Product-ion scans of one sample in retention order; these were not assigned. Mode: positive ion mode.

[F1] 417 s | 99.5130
82.0664 3
83.9953 2
85.0234 5
87.0117 4
88.0044 67
89.0033 15
94.0254 3
95.9290 2
96.0090 6
97.0106 100
98.0056 13

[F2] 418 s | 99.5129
76.9281 2
78.9985 10
79.0180 3
82.9981 3
88.0046 47
89.0030 18
93.0023 3
96.0098 8
97.0107 100
97.0699 2
98.0081 27

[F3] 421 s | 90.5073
79.0018 21
79.0131 16
79.9976 16
87.0032 13
88.0050 100
89.0017 16

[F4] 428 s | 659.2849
80.0519 9
107.0853 9
123.0421 11
267.1535 10
274.9793 10
364.6830 12
381.2550 10
382.2855 9
387.2197 13
404.3273 10
427.3223 10
477.2253 9
530.9140 9
612.6502 9
639.3044 10
651.8228 11
657.4698 30
659.2875 100

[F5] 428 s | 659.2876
82.0680 5
131.0863 9
150.0963 5
176.1425 6
244.0184 5
254.1373 5
281.2444 6
287.0254 6
289.0573 6
392.1559 7
449.1974 6
451.3310 6
460.1938 7
550.0830 5
621.3812 6
638.4686 7
657.4620 11
659.2894 100

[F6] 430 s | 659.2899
136.1230 10
149.1388 13
197.0646 10
234.0349 12
338.0289 10
372.2476 11
381.2234 9
401.6593 11
402.2956 11
462.2205 10
488.3905 9
509.2085 11
552.8214 11
627.8250 11
656.3890 10
656.4536 12
657.4471 21
659.2853 100

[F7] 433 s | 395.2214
116.9701 25
116.9870 23
131.0029 38
142.9995 30
158.9748 35
170.9938 33
174.9914 61
177.0072 42
189.0091 26
191.0050 25
313.1677 38
331.1791 39
349.1899 81
350.1920 26
351.1819 29
367.2018 100
368.2079 33
369.2009 43

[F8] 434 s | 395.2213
116.9719 14
116.9840 17
131.0006 24
140.9852 14
142.9985 13
170.9960 14
173.0122 16
174.9926 28
184.9858 15
189.0065 22
313.1709 28
331.1793 38
333.1744 28
349.1904 62
350.1894 18
367.1999 100
368.2029 24
369.1966 23

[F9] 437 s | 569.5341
101.0595 4
103.0535 5
109.1005 6
115.9654 9
117.0743 13
132.0839 4
169.0955 4
200.1100 5
203.8895 5
209.1155 4
236.0138 5
268.1604 5
295.2259 4
314.0757 5
393.2024 5
566.2914 6
566.3456 5
569.5356 100

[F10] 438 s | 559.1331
117.9509 7
186.9928 7
196.1334 11
211.0126 8
211.0935 9
221.1536 11
225.0383 8
226.0493 8
233.1862 9
265.1383 7
267.1567 7
282.0171 8
303.2245 7
327.1602 7
358.9988 9
373.1003 10
538.3268 7
559.1353 100

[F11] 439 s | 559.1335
107.0862 5
114.9592 6
147.1189 9
178.0051 5
193.0036 7
194.2000 8
216.1371 5
217.0167 5
219.2062 5
224.0662 5
225.0408 8
250.9924 5
301.0590 6
313.2944 5
355.0655 6
357.0683 7
412.3714 8
559.1347 100

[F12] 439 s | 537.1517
149.0489 23
209.0129 27
223.0668 31
225.0446 68
227.0425 19
248.9919 18
266.9998 26
268.9809 24
281.0607 18
283.0331 19
285.0120 43
299.0616 44
300.0596 19
355.0735 100
356.0678 42
357.0695 22
371.1026 50
373.0869 23

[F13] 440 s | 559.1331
92.0605 4
135.0855 4
159.1197 3
205.0896 3
207.0350 5
207.1358 5
209.0152 5
223.0682 7
237.1613 3
268.9943 3
285.0252 5
301.0622 7
309.0306 3
313.2766 4
357.0744 5
373.1086 3
411.3662 3
559.1325 100

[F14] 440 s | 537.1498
207.0351 53
223.0619 36
225.0435 67
248.9942 24
251.0481 37
267.0009 27
281.0657 25
283.0388 28
285.0070 31
299.0786 24
300.0637 45
355.0741 100
356.0789 32
357.0622 27
371.1065 57
372.1017 25
373.1119 30
441.3351 24

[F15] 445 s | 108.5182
79.0542 37
80.0075 26
87.0047 93
88.0053 57
89.9051 20
96.0095 36
96.1194 13
97.0108 100
98.0115 70
100.0089 22
105.0165 20
106.0164 88

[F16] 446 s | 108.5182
78.9992 23
87.0056 16
87.9832 25
88.0036 35
93.0092 22
97.0102 100
97.1300 25
98.0156 20
100.0148 19
107.0118 21

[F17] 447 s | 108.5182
80.9412 22
84.0026 36
87.0069 75
89.0063 19
95.0134 19
96.0100 81
97.0109 100
98.0113 27
105.0135 16
106.0129 33

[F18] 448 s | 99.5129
78.9989 37
83.9964 4
87.0084 4
88.0052 65
89.0019 26
93.0037 5
96.0103 9
97.0097 100
98.0073 23

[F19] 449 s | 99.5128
78.9996 10
84.9457 3
87.9229 3
87.9680 2
88.0047 53
89.0026 14
93.0023 2
96.0090 2
97.0099 100
98.0080 23

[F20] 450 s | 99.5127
78.9992 17
79.9947 6
83.9956 4
87.0034 2
88.0042 69
88.0770 3
89.0035 8
93.0080 3
96.0121 5
97.0098 100
98.0061 29

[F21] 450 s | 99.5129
78.9301 2
79.0003 8
83.9961 2
84.9470 3
88.0045 43
89.0027 5
90.9472 3
97.0107 100
97.9534 3
98.0072 19

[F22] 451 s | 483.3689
79.9887 11
81.0691 26
93.0706 24
97.1016 23
109.1044 14
125.0973 12
140.0676 12
153.0486 12
174.0460 12
183.0931 11
184.0736 13
189.1134 16
226.1520 17
227.1314 28
349.7993 12
387.8125 14
411.1918 14
483.3666 100

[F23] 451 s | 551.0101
76.9333 25
115.9650 100
116.9624 16
117.9597 27
120.9560 21
122.9655 18
133.9817 21
195.9596 19
211.1041 27
222.8793 23
235.1286 17
472.6642 23
478.4890 19
480.9947 47
526.9888 21
527.9931 38
537.0012 31
549.3602 20

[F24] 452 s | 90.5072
76.0185 51
78.9407 23
79.0035 62
85.0245 37
87.0047 39
88.0049 100

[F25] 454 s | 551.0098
95.0106 45
97.1049 26
115.9623 53
117.9603 59
149.9488 22
206.1330 25
266.0245 25
309.2071 25
424.9833 27
453.9744 24
471.9868 40
480.9828 27
481.1549 47
527.9990 51
528.9919 50
536.9992 91
541.4931 23
549.3799 100

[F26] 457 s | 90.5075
79.0005 57
83.9977 53
88.0049 100

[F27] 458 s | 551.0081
95.0100 51
115.9654 42
117.9580 42
121.9599 24
139.0450 40
229.9226 29
411.9441 36
470.9938 26
471.9982 27
481.0015 30
481.9975 31
509.9883 44
527.9971 74
528.9838 37
536.9968 100
537.5051 43
538.0013 76
549.3808 35

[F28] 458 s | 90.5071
84.9463 68
88.5039 34
89.0011 100

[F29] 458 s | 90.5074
78.9992 36
79.0160 32
88.0042 100

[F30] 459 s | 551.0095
95.0101 68
95.0881 20
115.9658 47
117.9635 16
133.0888 20
247.9347 17
263.2059 18
426.4879 17
471.9933 18
480.9880 45
487.3806 17
506.9606 21
510.4920 39
524.4950 19
527.9906 100
528.4893 34
548.3291 21
549.3702 47

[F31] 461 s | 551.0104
76.9323 17
95.0112 23
115.9639 26
117.9598 100
123.0786 14
133.9747 15
152.9966 21
156.9850 16
185.9518 25
189.0684 14
331.2146 16
472.9864 13
480.9944 17
528.0018 26
529.0063 16
536.9877 24
537.5146 15
549.3743 34

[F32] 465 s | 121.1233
81.0330 21
81.9381 8
88.0010 31
88.0241 38
97.0115 100
100.0153 70
101.0103 57
102.9446 33
106.0172 58
107.0159 27
110.0152 93
114.9815 23
114.9944 21
115.9661 91
117.9611 23

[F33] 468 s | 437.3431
83.0858 14
95.0864 22
96.0876 12
119.0801 12
123.1164 20
149.1335 15
150.1047 14
179.1554 17
190.9047 12
191.1803 18
210.1444 18
211.1512 11
226.0337 11
235.1671 14
271.2499 11
287.2342 13
363.1753 12
437.3367 100

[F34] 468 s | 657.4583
83.0873 31
139.0735 22
171.1047 35
189.1129 22
213.1154 52
227.1322 95
228.1302 36
229.1451 23
383.2092 100
384.2081 28
401.2237 76
469.3443 21
483.3740 32
639.4413 44
640.4490 39
654.3804 32
654.4221 28
655.3865 22

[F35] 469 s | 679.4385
99.0053 8
121.1002 9
131.0854 8
137.1252 8
180.9137 7
183.0820 8
210.8889 8
211.1005 9
220.0891 8
240.9613 10
308.8080 10
316.8087 10
330.9386 9
429.0961 8
504.1505 8
597.9407 9
669.2756 10
679.4388 100

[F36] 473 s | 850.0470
210.9216 5
212.9186 4
227.9281 11
243.9416 5
245.9374 9
246.9220 3
247.9326 4
248.9170 6
299.9255 3
543.9653 4
583.9779 4
655.9753 3
675.9768 6
807.8880 3
808.0029 100
809.0008 19
810.0003 4
850.0521 10

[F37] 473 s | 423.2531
156.9854 22
157.0153 21
163.1483 20
167.0394 21
173.0003 22
174.9982 33
177.0061 21
184.9890 24
185.0128 22
200.9975 20
205.1959 20
341.1970 23
359.2110 27
360.2225 33
377.2213 100
379.2205 39
395.2329 46
397.2340 20

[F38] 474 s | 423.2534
116.9838 24
131.0013 21
142.9996 16
145.0162 20
155.0387 17
156.9597 16
170.9932 26
173.0178 19
174.9921 77
184.9859 20
189.0043 27
205.0163 18
341.2036 18
359.2138 42
377.2235 100
379.2161 21
395.2331 67
396.2401 25

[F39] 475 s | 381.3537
81.0699 17
109.1018 19
116.0655 15
119.0877 12
130.0805 19
133.1030 21
147.1187 28
148.1206 12
159.1203 24
171.1246 12
189.1639 27
203.1935 14
221.2292 13
227.1774 19
261.2553 26
356.2122 13
379.1733 18
381.3488 100

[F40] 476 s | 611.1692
167.0565 17
207.0307 31
209.0132 18
223.0661 51
224.0625 18
225.0457 69
250.9685 28
266.9995 20
285.0123 46
299.0626 40
355.0722 100
356.0737 40
359.0363 21
371.1035 57
372.1049 23
429.0921 40
430.0876 21
609.3590 63

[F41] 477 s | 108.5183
78.9972 19
81.0689 12
87.0052 44
94.9430 12
97.0106 100
97.9998 16
98.0180 24
100.0138 12
102.1054 15
106.0145 15

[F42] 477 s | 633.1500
191.0060 4
209.0341 3
223.0665 7
225.0435 11
226.0428 4
267.0020 3
268.0011 4
282.0513 4
287.0107 5
298.0884 4
301.0628 7
355.0647 4
356.0742 5
357.0685 4
358.0732 4
372.1144 5
374.0877 3
633.1522 100

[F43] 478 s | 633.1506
118.0901 3
123.0852 4
178.9662 4
210.0409 3
210.1251 3
223.0645 3
225.0489 5
226.0429 4
267.0056 4
283.0437 4
284.0307 3
286.0050 3
356.0745 3
357.0748 6
371.1053 10
373.0992 7
374.1049 3
633.1507 100

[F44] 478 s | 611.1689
223.0665 48
225.0449 50
226.0481 15
265.0197 15
267.0005 21
268.9785 19
281.0527 24
283.0358 20
285.0091 32
299.0602 19
301.0625 15
355.0710 100
356.0667 25
359.0344 16
371.1059 56
372.1081 21
429.0921 15
609.3560 49

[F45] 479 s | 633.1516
128.0595 15
177.1230 16
223.0640 59
227.0199 15
245.1440 15
287.0134 19
293.1832 14
300.0595 21
302.0662 17
343.1683 16
355.0818 24
373.1043 14
375.0817 13
424.7160 14
429.1969 15
443.3647 13
466.7621 14
633.1574 100

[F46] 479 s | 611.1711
147.9751 13
167.0566 16
209.0151 16
225.0412 17
266.9988 21
268.9806 21
281.0526 13
285.0114 38
299.0605 14
355.0725 92
356.0706 32
357.0624 15
359.0302 31
371.1029 95
372.1063 40
373.0972 20
429.0873 18
609.3638 100

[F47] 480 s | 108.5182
79.0001 19
80.9366 7
88.0056 22
90.0032 15
96.0106 16
97.0089 27
97.8633 8
98.0163 37
106.0162 100
107.0129 15

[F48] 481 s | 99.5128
78.9993 7
81.0720 4
83.9974 3
86.9865 3
88.0049 53
88.8787 3
89.0027 35
93.0580 3
96.9660 5
97.0099 100
97.9245 5
98.0069 27

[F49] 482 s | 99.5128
78.9997 10
84.9457 2
86.9897 2
88.0051 40
89.0041 7
97.0102 100
98.0076 23

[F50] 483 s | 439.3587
96.0896 13
121.1026 26
124.1246 11
133.1021 12
138.0970 14
139.0365 12
163.1109 12
182.9231 12
203.1919 13
233.1051 17
253.1473 14
268.1380 14
316.0677 15
370.3721 13
406.3025 12
437.2390 19
437.3237 23
439.3627 100

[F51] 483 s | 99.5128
76.9330 2
78.9993 5
83.9983 4
86.9712 4
88.0046 69
88.0302 3
89.0019 25
93.0012 2
94.0004 3
97.0098 100
97.9552 3
98.0089 38

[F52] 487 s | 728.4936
83.0222 6
105.0700 5
123.1172 4
134.9569 4
140.0031 5
140.0776 8
158.9595 5
187.1476 5
229.2014 4
341.1053 5
403.7021 6
431.2856 5
450.9787 6
552.4987 7
566.2248 5
621.4146 9
725.5076 6
728.4988 100

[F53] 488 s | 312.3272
77.0094 11
83.0852 11
88.0776 18
101.0606 9
108.0466 11
109.0995 7
114.0615 10
130.9790 10
133.1030 18
202.9755 9
209.1174 11
211.0088 8
215.1149 10
218.8736 9
239.1986 13
305.0280 10
310.3044 11
312.3279 100

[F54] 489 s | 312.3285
96.0407 14
109.0980 12
123.0471 12
137.0550 12
142.0747 19
142.9729 4
148.9636 25
149.0597 25
151.1411 12
169.0896 12
172.1622 10
225.0419 13
245.1219 10
268.3019 9
299.1719 9
312.3307 100

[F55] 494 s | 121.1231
81.0302 59
88.0044 55
97.0094 78
103.9569 47
109.0176 62
110.0185 81
114.9811 100

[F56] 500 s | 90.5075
79.0006 18
84.9531 3
88.0048 100
89.0040 10

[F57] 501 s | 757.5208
77.1025 6
80.9486 5
117.0922 6
136.0966 5
179.0666 5
179.0838 5
195.0049 9
209.0664 5
227.0540 7
230.0735 5
281.0479 5
318.1859 5
349.1986 5
400.9841 5
401.1310 5
563.3759 4
565.5140 5
757.5159 100

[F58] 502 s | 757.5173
187.0467 5
194.1210 5
195.0033 11
198.1558 4
210.1583 6
239.1254 5
245.0869 6
271.1522 4
311.1181 5
410.0542 5
483.2038 4
598.0666 5
613.4036 5
711.9940 5
719.5032 5
724.5724 5
737.5018 4
757.5238 100

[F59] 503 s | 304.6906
92.0574 12
116.9705 39
118.9678 51
121.1019 19
139.9885 100
141.9857 23
143.9831 16
148.9659 20
171.9808 43
187.1177 12
205.1213 17
213.1651 16
271.1746 16
282.0337 13
293.1697 20
298.9121 12
300.6998 12
303.1370 22

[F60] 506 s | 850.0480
175.9883 3
212.9154 3
225.9333 3
227.9287 3
228.9146 2
245.9395 3
246.9226 4
248.9185 4
319.9315 3
543.9645 3
563.9661 2
655.9725 3
675.9805 10
807.8943 3
808.0018 100
809.0049 20
810.0054 3
850.0436 11

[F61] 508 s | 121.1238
76.9298 38
77.0050 38
79.9955 54
81.0690 54
85.9446 42
88.0046 22
89.9995 19
94.0654 100
98.0060 50
100.9510 15
106.0632 25
107.0141 56
116.0286 68
117.9556 57

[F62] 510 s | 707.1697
203.0528 4
207.0336 4
223.0704 6
224.0676 7
225.0437 7
267.0007 4
281.0545 5
283.0494 6
287.0123 5
355.0640 4
357.0676 5
372.1104 7
373.1095 9
430.0911 4
431.0865 8
448.1068 8
461.2816 6
707.1678 100

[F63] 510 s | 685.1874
149.0462 44
167.0564 51
223.0642 85
225.0434 85
266.9980 37
281.0500 26
285.0104 62
286.0145 42
299.0623 49
341.0201 24
355.0697 54
359.0307 84
361.0265 33
371.1047 58
372.1017 31
429.0890 100
430.0875 28
445.1201 38

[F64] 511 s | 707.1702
113.0929 8
149.0440 8
191.0060 7
223.0642 18
225.0459 17
227.0491 8
241.9461 7
267.0002 8
285.0103 10
300.0576 7
357.0710 13
372.1028 8
373.1005 15
430.0800 10
447.1186 12
704.5320 7
705.4871 9
707.1735 100

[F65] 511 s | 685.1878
167.0568 40
207.0318 58
223.0651 79
225.0458 83
226.0459 30
267.0013 57
281.0543 29
285.0091 75
297.0883 29
299.0635 68
355.0677 66
356.0695 43
359.0318 86
360.0323 30
371.1051 93
372.1023 43
429.0887 100
430.0934 51

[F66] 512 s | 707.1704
147.0669 6
153.0976 6
225.0563 9
241.9427 7
267.0055 11
270.9834 6
282.0540 6
285.0100 10
287.0042 8
300.0599 8
325.9873 8
357.0630 13
360.0273 9
372.0991 8
373.0988 7
374.1010 6
622.0310 7
707.1709 100

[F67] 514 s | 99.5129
76.9328 4
78.9988 5
83.9981 8
86.9100 2
87.9398 2
88.0040 47
89.0035 10
94.9424 2
97.0099 100
97.0569 3
98.0067 14

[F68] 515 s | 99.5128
78.9954 3
79.9932 2
83.9947 2
88.0046 48
89.0017 6
91.9865 3
96.9791 3
97.0100 100
97.9537 2
98.0067 13

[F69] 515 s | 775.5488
81.0316 25
115.0728 23
117.0927 100
157.1039 25
175.1323 33
186.1254 81
195.0033 18
233.1742 45
269.0146 18
389.2500 40
447.2908 51
505.3299 28
563.3762 25
621.4165 24
679.4598 44
693.9934 91
736.0375 21
737.5174 24

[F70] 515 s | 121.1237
81.0038 49
97.0097 59
103.0568 37
105.0678 19
107.0046 44
114.9812 21
115.9671 100
116.9731 67
117.9587 23

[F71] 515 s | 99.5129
78.9982 3
79.9976 3
84.9465 3
84.9947 3
85.0121 3
88.0044 42
89.0022 13
92.9483 3
96.9828 3
97.0097 100
98.0079 18

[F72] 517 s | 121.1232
80.9294 36
81.0298 40
90.0003 51
98.9402 37
101.0562 43
103.9603 38
110.9589 31
114.9797 45
115.9659 100
116.9758 34
118.0162 45

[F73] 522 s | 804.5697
81.0326 41
87.0434 34
99.0820 29
101.0956 27
115.0757 28
117.0915 32
157.1048 100
175.1331 36
186.1308 51
215.1438 47
233.1774 34
331.2114 35
447.2960 59
505.3380 72
563.3670 42
621.4168 36
679.4600 75
737.5018 60

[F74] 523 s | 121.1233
76.9332 100
79.9959 90
89.0017 50
97.0096 64
100.0139 25
106.0179 53
106.0748 43
115.9624 85
116.9727 47

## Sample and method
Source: Homo sapiens
Acquired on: maXis
Study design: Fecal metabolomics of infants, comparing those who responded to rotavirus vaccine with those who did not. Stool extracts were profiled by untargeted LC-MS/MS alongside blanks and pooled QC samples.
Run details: extract: 90% ethanol; treatment: antibiotic use: <1 week; material: stool; cesarean delivery: No; clinical group: rotavirus vaccine responder
Project: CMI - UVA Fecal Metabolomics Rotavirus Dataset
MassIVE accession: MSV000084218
